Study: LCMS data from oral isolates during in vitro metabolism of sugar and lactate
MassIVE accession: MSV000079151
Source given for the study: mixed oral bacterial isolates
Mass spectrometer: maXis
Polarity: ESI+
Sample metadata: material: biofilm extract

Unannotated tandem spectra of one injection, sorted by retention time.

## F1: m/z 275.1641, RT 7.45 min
275.1614=999, 273.2493=91, 273.1025=69, 265.1528=59, 261.0016=76, 254.2458=42, 254.0586=76, 251.1108=82, 248.1394=74, 241.9555=80, 238.9374=96, 230.1142=57, 229.9274=86, 212.9497=89, 211.9891=85, 210.9906=79, 202.9031=76, 195.9169=65, 195.1766=85, 194.9320=94, 191.9813=86, 167.9942=133, 167.8833=35, 165.9806=86, 139.8867=54, 139.1392=94, 136.9506=71, 131.0054=96

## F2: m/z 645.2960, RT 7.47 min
617.1364=94, 616.2802=124, 614.3216=92, 614.2581=178, 613.2657=123, 596.2111=92, 593.2651=103, 582.2371=540, 581.2357=999, 581.0070=128, 575.9427=135, 567.2018=180, 565.2144=98, 541.1325=105, 517.5530=107, 494.2332=272, 479.1986=107, 465.2148=98, 462.1974=242, 446.1747=162, 424.0664=98, 417.2052=107, 408.1654=121, 403.1909=149, 386.1820=94, 376.0080=96, 347.2064=92, 319.1209=108, 305.1083=94, 292.9878=103, 280.0994=108, 232.8518=110, 182.9221=105, 152.0726=103, 136.0461=112, 136.0089=98

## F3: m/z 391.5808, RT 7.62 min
389.9738=381, 389.2589=518, 360.0084=999, 353.2099=554, 352.1821=472, 351.0029=500, 348.9981=545, 339.0959=745, 339.0007=490, 322.9981=609, 312.9342=436, 304.1253=445, 301.2204=481, 298.2125=518, 297.0623=409, 292.9230=445, 272.9511=463, 271.0573=400, 244.9863=572, 242.0607=636, 220.9662=536, 214.0193=409, 196.9154=427, 168.0458=509, 166.9820=554, 98.9818=700

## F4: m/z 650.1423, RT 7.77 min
650.1377=999, 648.2005=591, 647.2021=143, 636.1511=108, 627.1635=93, 622.0201=121, 618.1707=96, 617.1829=179, 616.1799=124, 615.1688=187, 601.9637=81, 593.1235=133, 592.1293=181, 591.8358=116, 591.1260=148, 586.1077=87, 576.1235=86, 569.1595=149, 560.1715=86, 557.6685=101, 555.1467=134, 543.1388=99, 542.1516=149, 527.1483=152, 518.9937=116, 511.1662=95, 510.1516=158, 509.1520=83, 498.1299=93, 497.1246=92, 493.0084=92, 458.0483=95, 337.0994=80, 152.0603=95, 135.0382=80, 133.0841=84

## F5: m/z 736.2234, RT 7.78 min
734.2292=119, 734.1429=106, 710.1629=129, 694.1541=110, 678.1177=107, 675.1721=123, 662.5416=107, 659.1873=246, 658.2015=166, 656.1708=190, 650.5835=129, 645.9167=106, 644.0101=280, 640.9947=127, 640.1736=111, 635.1496=121, 618.1948=149, 617.1909=137, 616.1684=152, 615.1653=598, 614.1571=999, 613.1825=121, 612.1617=137, 606.1115=111, 602.5498=125, 586.1675=110, 580.9636=129, 573.1476=305, 572.1530=538, 571.1542=121, 570.1566=199, 554.1633=123, 549.0918=127, 532.0093=129, 520.5635=110, 424.4721=143

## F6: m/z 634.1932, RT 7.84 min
632.1746=113, 631.0320=77, 630.8270=68, 624.5048=80, 621.1722=68, 617.1769=662, 616.9583=70, 616.1736=999, 616.0787=80, 615.2679=70, 614.1631=128, 612.1108=90, 610.1358=71, 603.1703=70, 599.3348=73, 583.7540=71, 581.1555=79, 574.5059=74, 573.1627=93, 567.0648=94, 557.1498=170, 556.1702=91, 543.5748=77, 537.0706=97, 533.8286=102, 521.1177=71, 509.0177=99, 504.2337=100, 499.1545=71, 498.1444=150, 468.9352=82, 380.1678=110, 359.2159=88

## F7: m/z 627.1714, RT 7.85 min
625.3406=136, 624.0281=240, 623.0303=220, 620.6317=109, 619.6306=130, 618.1677=220, 617.1752=298, 616.3405=99, 616.1739=999, 615.1899=160, 606.1605=146, 594.1717=116, 586.1654=99, 572.1423=116, 558.1761=187, 557.1656=176, 556.1702=127, 550.7906=109, 532.9921=102, 521.1431=166, 500.1547=160, 497.3218=97, 493.2117=132, 487.9310=109, 476.9462=132, 476.1772=116, 475.1442=104, 445.0445=125, 401.0278=118, 390.9176=104, 386.1827=134, 355.9530=120, 318.0988=136, 316.2381=102, 283.1151=139, 184.0705=139

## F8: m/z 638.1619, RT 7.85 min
638.1558=212, 636.4830=107, 636.3524=112, 636.1522=622, 635.9559=128, 635.6541=999, 635.2626=151, 635.1545=713, 628.6560=119, 628.1721=133, 618.1691=140, 617.1782=573, 616.2615=116, 616.1706=713, 613.1184=128, 610.1161=147, 603.0091=114, 578.9650=105, 570.0972=100, 569.8074=149, 564.5133=135, 557.1668=179, 550.4123=100, 535.4622=116, 533.0564=151, 528.0460=128, 521.1520=102, 486.8238=135, 469.2153=98, 408.9376=107, 398.2747=102, 397.0523=116, 392.0438=137, 361.8459=112, 326.9229=109, 194.0300=109

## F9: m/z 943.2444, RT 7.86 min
901.8870=65, 867.0746=65, 864.5800=88, 846.6157=79, 838.5627=109, 834.5162=65, 754.9954=68, 732.0953=60, 712.9074=60, 708.1278=75, 703.7285=60, 697.0974=71, 675.1204=63, 672.1348=60, 671.1445=61, 670.1602=107, 663.1512=74, 660.1310=68, 656.2149=61, 622.7902=74, 619.1699=61, 617.1779=368, 616.7704=102, 616.1758=999, 615.1810=85, 614.8789=68, 614.1797=118, 614.1664=222, 557.6496=98, 557.1844=79, 543.1573=63, 488.0849=63, 459.3355=72, 399.8052=75, 323.2771=65, 321.2835=65

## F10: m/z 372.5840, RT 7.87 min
370.3352=350, 357.0844=234, 349.8743=251, 346.0766=999, 345.0665=280, 337.0640=288, 336.0685=271, 333.9449=271, 333.0545=255, 329.0713=288, 325.0574=247, 314.6866=259, 311.9486=263, 310.0647=284, 309.9841=329, 309.0388=230, 286.9995=263, 276.9939=271, 260.9921=288, 247.9326=284, 160.8620=238, 137.1323=230, 97.9690=288

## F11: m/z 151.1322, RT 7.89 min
151.1308=273, 142.0203=22, 137.1067=21, 136.1081=83, 135.1048=999, 134.0958=399, 122.0611=24, 121.0849=31, 120.0805=99, 107.0665=23, 103.0583=24, 93.0580=56, 91.0531=23

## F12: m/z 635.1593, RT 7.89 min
633.1684=198, 633.0038=80, 617.1763=305, 616.5684=89, 616.1766=999, 615.1732=146, 614.1723=110, 613.2126=94, 606.2786=113, 599.1501=89, 593.1248=85, 592.1752=78, 589.9786=106, 576.1457=90, 574.1296=77, 572.8856=96, 565.8906=82, 560.1593=77, 558.1609=90, 557.1511=157, 555.1423=87, 529.8178=89, 522.1635=77, 499.1602=84, 497.1447=85, 473.5625=82, 454.1003=90, 433.0645=124, 409.1674=120, 331.0744=103, 306.0652=80, 195.0350=94, 169.9838=118, 144.0769=118

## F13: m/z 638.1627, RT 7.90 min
638.1685=234, 636.1548=546, 635.6517=467, 635.3041=102, 635.1475=999, 632.1169=148, 618.1787=123, 617.1671=254, 616.1765=357, 598.1519=98, 584.5914=119, 577.1362=173, 558.9197=125, 558.1672=102, 539.4582=138, 526.4517=150, 525.6300=121, 523.3102=102, 521.1408=98, 515.4818=106, 513.9827=138, 501.1820=113, 498.1525=98, 489.1323=104, 485.2622=125, 480.2163=144, 458.9393=146, 457.8272=111, 453.1085=121, 409.7755=134, 374.1350=119, 333.2143=129, 313.1175=111, 197.1418=125, 191.1880=108, 173.1327=111

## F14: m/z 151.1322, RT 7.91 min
151.1301=343, 137.1123=21, 137.0437=28, 136.1086=146, 135.1040=999, 135.0562=21, 134.0969=286, 123.1055=23, 122.0946=37, 121.0814=24, 120.0821=71, 115.0582=29, 108.0796=26, 105.0650=20, 105.0518=24, 91.0569=20

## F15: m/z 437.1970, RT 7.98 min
437.1931=999, 435.2795=74, 433.8306=55, 427.1496=60, 423.0423=46, 417.7133=95, 397.0721=62, 395.2262=47, 394.1942=51, 391.0356=43, 386.0888=84, 383.0797=55, 378.9968=68, 377.0736=62, 369.1624=59, 360.2614=53, 359.1819=75, 353.0154=55, 348.8696=50, 306.0649=60, 304.9761=46, 289.1543=50, 270.9360=84, 265.0684=69, 262.8922=58, 253.9633=45, 224.0983=63, 222.1541=63, 220.1918=71, 215.9773=61, 199.0295=75, 186.9460=71, 182.0993=47, 181.0928=124, 153.0509=65, 141.9680=62

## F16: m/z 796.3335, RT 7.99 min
793.2208=39, 758.0497=46, 742.1180=51, 730.9432=44, 727.0368=43, 726.8812=50, 719.0953=54, 705.9580=49, 691.1304=42, 690.1628=41, 688.6370=55, 623.1229=57, 622.0503=39, 619.1724=40, 618.1006=45, 617.1774=550, 616.3336=51, 616.1767=999, 615.1686=49, 614.1746=153, 598.1610=43, 587.8047=39, 558.1665=84, 557.1600=111, 542.0817=40, 523.5236=45, 453.9599=50, 452.8369=45, 442.9519=46, 437.1928=102, 431.8721=40, 375.1602=46, 358.8990=39, 319.9685=73, 152.0677=46, 106.0044=66

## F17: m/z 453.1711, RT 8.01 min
453.1677=999, 434.1084=51, 433.0558=42, 428.0262=57, 409.2193=88, 405.8526=70, 401.9768=48, 397.9053=51, 389.2745=51, 368.9368=90, 366.0716=76, 363.2328=83, 359.2465=59, 348.0374=57, 320.3496=64, 310.3133=64, 304.0523=50, 300.0418=57, 291.0457=90, 286.8273=42, 282.9041=64, 281.0260=118, 280.1259=56, 280.0309=50, 246.9995=32, 203.9391=64, 195.9168=62, 191.9757=73, 162.9789=94, 160.0123=56, 140.1480=60, 135.9137=60, 118.9544=94, 113.1046=39, 108.9029=51

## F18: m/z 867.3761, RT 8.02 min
644.1324=21, 616.1830=31, 513.9417=22, 456.1684=41, 455.1709=133, 454.2298=23, 454.1714=275, 453.1668=999, 453.1038=23, 438.5232=20, 438.1966=24, 437.1884=65, 423.1856=22, 379.9970=20, 135.0058=24

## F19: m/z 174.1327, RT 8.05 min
174.1304=999, 156.9583=54, 150.0192=30, 132.0810=128, 132.0040=67, 119.0673=92, 118.0695=65, 116.0572=38, 116.0379=39, 111.9456=42, 104.9783=58, 97.9864=65, 93.9335=58

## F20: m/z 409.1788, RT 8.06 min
409.1784=999, 397.3893=115, 391.0749=102, 376.1544=100, 371.0192=120, 355.0711=89, 344.9257=116, 338.8906=124, 337.2952=96, 303.1507=124, 294.9940=122, 260.8986=98, 256.0608=308, 254.0625=450, 249.0744=115, 240.1941=98, 239.0727=106, 238.0521=98, 236.0538=222, 226.0300=133, 225.9881=122, 224.0119=115, 222.0131=106, 221.0573=126, 214.0144=178, 212.0166=406, 191.0613=116, 179.9642=115, 169.9746=151, 165.9292=102, 152.9623=120, 150.9604=91, 149.0300=116, 146.9962=91, 136.9319=109, 135.0011=113

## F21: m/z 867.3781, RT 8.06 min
864.7729=41, 864.3340=50, 863.1642=45, 838.3320=60, 820.3304=51, 800.1863=54, 774.3056=76, 768.0936=78, 718.0709=82, 690.1366=51, 682.6348=40, 679.9429=56, 678.1434=55, 672.1398=42, 661.1743=42, 633.1884=45, 622.8397=47, 622.0142=48, 616.1658=100, 582.6772=76, 554.6364=82, 481.0273=45, 456.1632=101, 455.1611=130, 454.9399=47, 454.1643=395, 453.9726=40, 453.2435=81, 453.1655=999, 437.2280=43, 437.1950=88, 387.8896=69, 271.2014=42, 194.0909=45, 168.0406=42, 120.9904=60

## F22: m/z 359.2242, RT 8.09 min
359.2201=999, 357.1918=181, 353.0902=148, 347.0840=106, 339.8916=88, 339.0629=121, 337.0775=170, 330.0899=119, 329.0822=112, 325.2087=95, 315.1066=128, 313.2053=115, 313.1595=101, 311.8965=95, 308.0772=130, 300.1367=123, 299.9333=101, 299.0620=161, 298.2022=121, 290.9134=112, 290.2044=101, 280.9526=130, 276.9672=104, 268.0805=128, 267.2991=84, 267.0193=115, 252.8577=84, 246.0995=99, 204.0301=106, 201.9347=108, 196.9656=139, 163.0399=90, 143.0276=117, 133.0979=132, 112.9946=170, 97.9706=121

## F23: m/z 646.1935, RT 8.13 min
644.0119=999, 632.1807=61, 618.1649=41, 599.6514=48, 595.0742=61, 595.0208=62, 589.1661=44, 584.1818=41, 574.4342=45, 569.1708=41, 557.1514=42, 554.1022=49, 553.4980=52, 553.1328=41, 546.0971=47, 527.5933=50, 522.9591=51, 522.5314=46, 510.8602=46, 510.1363=42, 505.8392=53, 500.0015=46, 491.9969=41, 482.5431=40, 437.1876=43, 416.2015=40, 385.1664=45, 352.2754=48, 346.8540=42, 345.1031=46, 334.0973=49, 331.1284=58, 324.2848=53, 261.2878=49, 204.9778=48, 163.1212=46

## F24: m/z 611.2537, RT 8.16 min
596.1621=97, 557.2407=99, 557.1623=225, 556.1663=436, 555.1672=999, 555.1052=103, 554.1912=122, 551.9446=99, 547.1114=101, 546.2692=90, 542.6285=97, 541.1404=189, 528.0870=94, 498.1491=159, 496.1560=118, 494.2021=143, 484.9724=86, 477.1895=88, 464.8412=94, 464.1721=94, 464.0049=111, 440.5049=111, 438.1981=101, 430.8305=90, 414.1739=97, 413.3683=124, 405.2072=88, 365.1359=181, 331.1790=90, 328.8363=86, 322.2437=95, 299.9367=103, 296.1094=86, 267.1103=95, 237.1012=130, 230.9787=111

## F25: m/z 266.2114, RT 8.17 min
264.1134=522, 249.1875=730, 245.0422=388, 245.0017=805, 229.9907=984, 227.0994=760, 223.1846=894, 214.9140=864, 205.1516=924, 204.0869=790, 202.9172=522, 183.1078=581, 180.9436=999, 175.1257=626, 174.1316=596, 155.9973=775, 149.0154=656, 147.0372=775, 135.1144=924, 134.9433=641, 128.9904=969, 87.0214=864

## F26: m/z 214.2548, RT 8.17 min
214.2521=999, 204.1125=68, 203.1157=82, 203.0420=61, 195.1376=128, 183.1481=121, 179.9651=98, 174.9914=119, 166.1010=93, 165.9753=91, 133.0014=154, 131.9981=154, 126.9753=68, 93.9856=198

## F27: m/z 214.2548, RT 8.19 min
214.2510=999, 212.1455=77, 197.0689=59, 196.1341=92, 193.0028=87, 184.0920=156, 183.0798=121, 166.9896=79, 156.9957=57, 131.9272=76, 84.9582=114

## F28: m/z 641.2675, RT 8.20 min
641.2580=999, 638.1659=385, 631.2218=417, 618.2242=417, 616.1675=433, 595.7395=409, 576.2208=464, 571.0526=708, 548.9797=401, 515.0972=496, 512.7692=370, 488.8457=480, 460.1888=417, 446.0358=401, 440.5049=464, 434.0213=417, 421.4473=566, 409.9160=385, 401.8850=393, 400.9600=472, 391.0907=503, 357.9156=370, 343.0063=472, 341.1181=425, 339.8989=401, 325.0794=385, 309.1192=763, 299.1032=362, 285.8473=393, 283.0982=425, 267.1172=362, 256.0895=425, 227.0214=362, 221.1141=401, 210.1790=417, 129.0604=401

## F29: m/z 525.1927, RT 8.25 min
523.3140=104, 501.1858=69, 484.9811=67, 462.9423=67, 456.2652=69, 450.0840=74, 447.0282=84, 444.5323=79, 444.1044=85, 439.0775=87, 431.9754=108, 388.9721=90, 386.9299=85, 383.8707=92, 372.1240=87, 364.8958=71, 356.9787=66, 337.9204=84, 337.0649=85, 335.0037=84, 333.9881=102, 306.9219=67, 299.0102=80, 293.0455=97, 289.0324=67, 277.0910=80, 276.0797=99, 275.0909=158, 274.0908=999, 241.9956=92, 212.1020=113, 195.1042=84, 173.1167=79, 140.1430=156, 139.1363=386, 138.1311=133

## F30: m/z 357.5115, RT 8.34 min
355.9718=860, 334.1775=777, 334.0428=721, 324.2548=583, 311.9773=902, 297.0280=472, 288.9547=624, 287.9171=555, 270.9426=624, 270.0000=999, 269.0916=819, 250.1026=763, 250.0145=749, 247.9137=736, 244.9800=486, 235.0861=527, 234.9854=916, 232.8517=652, 229.9630=264, 223.1579=680, 217.0873=902, 215.1797=513, 203.1753=666, 195.1432=680, 193.9551=833, 141.9846=666, 140.1528=680, 99.0987=708, 97.9647=791

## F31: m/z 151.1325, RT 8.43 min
151.1315=309, 149.1200=20, 137.1113=21, 136.1081=105, 135.1045=999, 134.0964=245, 132.0782=21, 122.0926=20, 121.0802=39, 120.0809=77, 118.0661=22, 110.0544=20, 110.0127=33, 106.0663=31, 103.0542=24, 93.0791=24

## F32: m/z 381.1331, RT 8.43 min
381.1297=999, 379.1868=108, 363.2329=80, 362.1641=97, 361.9406=99, 361.0817=93, 360.1671=129, 359.9548=110, 359.2084=106, 343.1292=218, 341.2014=99, 340.2000=142, 335.0585=138, 331.2243=229, 329.7574=110, 326.1354=121, 325.2483=99, 321.0946=83, 313.1983=110, 295.1856=106, 289.9367=110, 289.1070=85, 262.1829=89, 261.1495=125, 260.9855=89, 243.9190=102, 236.1645=127, 230.9637=127, 212.2326=131, 206.1963=89, 198.2189=91, 196.9377=106, 187.1152=119, 186.9655=78, 140.9148=123, 116.0508=87

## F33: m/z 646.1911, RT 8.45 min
646.1938=328, 644.0104=999, 633.1586=61, 632.1581=148, 631.1699=107, 624.1718=62, 618.1652=65, 613.2696=91, 604.1710=81, 603.1606=129, 601.1682=69, 585.1734=72, 581.2290=140, 580.9973=69, 579.8945=66, 575.0117=67, 572.1520=107, 571.1575=67, 558.1318=66, 541.6789=82, 537.1400=82, 522.2028=65, 518.4453=82, 501.9661=75, 495.1451=66, 449.2276=70, 440.9438=60, 432.1991=69, 398.0285=73, 375.8883=88, 337.1382=65, 323.2379=84, 321.1338=67, 256.9535=69, 166.0883=94, 124.0480=66

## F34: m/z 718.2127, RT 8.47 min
718.2048=425, 716.1993=99, 660.1864=140, 659.2745=78, 659.1862=434, 658.1874=999, 656.4243=78, 656.1924=112, 641.1461=82, 634.1819=156, 633.1734=252, 632.1699=656, 631.1643=325, 630.1754=108, 629.1467=161, 618.1838=174, 617.1348=122, 616.1682=107, 614.1609=119, 603.1532=102, 599.1712=148, 597.1835=82, 575.1598=110, 573.1592=102, 568.1367=85, 548.8495=84, 542.1793=84, 542.1376=107, 540.1620=81, 511.6975=93, 498.1789=84, 496.1599=78, 472.1385=82, 408.3022=84, 315.0078=89, 184.0732=77

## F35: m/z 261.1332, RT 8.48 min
261.1301=999, 259.1681=194, 259.1491=70, 243.1768=93, 240.1911=141, 234.1839=116, 230.8911=85, 215.1330=108, 215.1126=120, 203.1443=101, 202.0168=64, 192.9781=128, 186.0985=105, 183.1321=54, 163.1468=91, 159.1125=89, 156.0049=99, 149.0082=120, 131.0077=132

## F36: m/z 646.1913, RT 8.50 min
646.1921=213, 644.1931=70, 644.0093=999, 643.9153=50, 632.1628=75, 631.1606=280, 615.2491=54, 615.1545=60, 613.2649=192, 603.1647=163, 596.0263=52, 583.2433=53, 581.2354=302, 581.0836=52, 572.1296=54, 571.1336=56, 566.2064=76, 552.1942=52, 544.1666=55, 535.2242=93, 523.2304=59, 522.2325=103, 521.2131=87, 507.2413=69, 507.2069=93, 506.1946=54, 438.1941=59, 432.1856=56, 416.2029=75, 403.4666=49, 357.1406=62, 343.2092=57, 326.1641=60, 211.0860=63, 193.9773=61, 163.0171=51

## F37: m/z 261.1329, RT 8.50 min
261.1292=999, 259.2811=84, 259.1740=197, 250.1340=106, 239.9752=108, 238.1351=141, 234.1899=67, 221.9881=125, 220.9455=138, 218.0413=76, 214.9812=108, 214.9287=78, 214.0514=97, 203.1441=128, 187.0934=95, 177.0245=141, 174.9862=74, 171.1090=112, 166.8663=89, 145.1058=54, 132.0210=115, 98.0613=61

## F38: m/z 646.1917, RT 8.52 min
644.0114=999, 631.1671=165, 630.1502=82, 616.1426=43, 615.1644=55, 614.3087=47, 613.2692=58, 604.1736=41, 603.1758=118, 595.1714=55, 591.1581=49, 587.1903=66, 581.2325=93, 572.1899=49, 569.1614=43, 567.2117=64, 564.2225=72, 558.1949=44, 555.1360=57, 544.9723=54, 522.2233=78, 521.2064=75, 510.9772=47, 499.1964=53, 498.1431=43, 481.3679=50, 479.9498=46, 463.9364=41, 429.1551=43, 382.0949=57, 365.1355=43, 345.1401=42, 339.2168=47, 330.2020=44, 234.0713=45, 215.1096=46

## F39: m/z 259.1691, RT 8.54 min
259.1661=999, 257.2481=180, 239.2020=113, 237.9018=80, 235.9627=86, 225.9941=84, 221.1527=82, 208.9057=102, 204.1865=51, 192.9974=90, 190.9651=92, 186.9301=111, 172.1154=92, 170.0122=47, 158.9267=110, 141.0566=107, 131.0031=96, 111.1218=92, 108.0944=119, 101.9480=115

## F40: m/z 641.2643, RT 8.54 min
641.2586=969, 625.3059=524, 618.4620=504, 607.6216=514, 591.2550=603, 583.2321=554, 581.2435=504, 566.1175=504, 541.0583=564, 486.1172=583, 477.2289=950, 477.1799=752, 476.1806=999, 460.0909=692, 459.1787=544, 450.2041=633, 450.1687=495, 432.1908=504, 418.0796=594, 417.1035=524, 400.2272=594, 381.1269=495, 353.1613=564, 343.9876=485, 342.1777=574, 337.1253=722, 331.1647=722, 325.1262=524, 311.1026=742, 286.0359=613, 265.1041=544, 253.0793=633, 226.0690=524, 209.1100=534, 192.0612=524, 133.0520=524
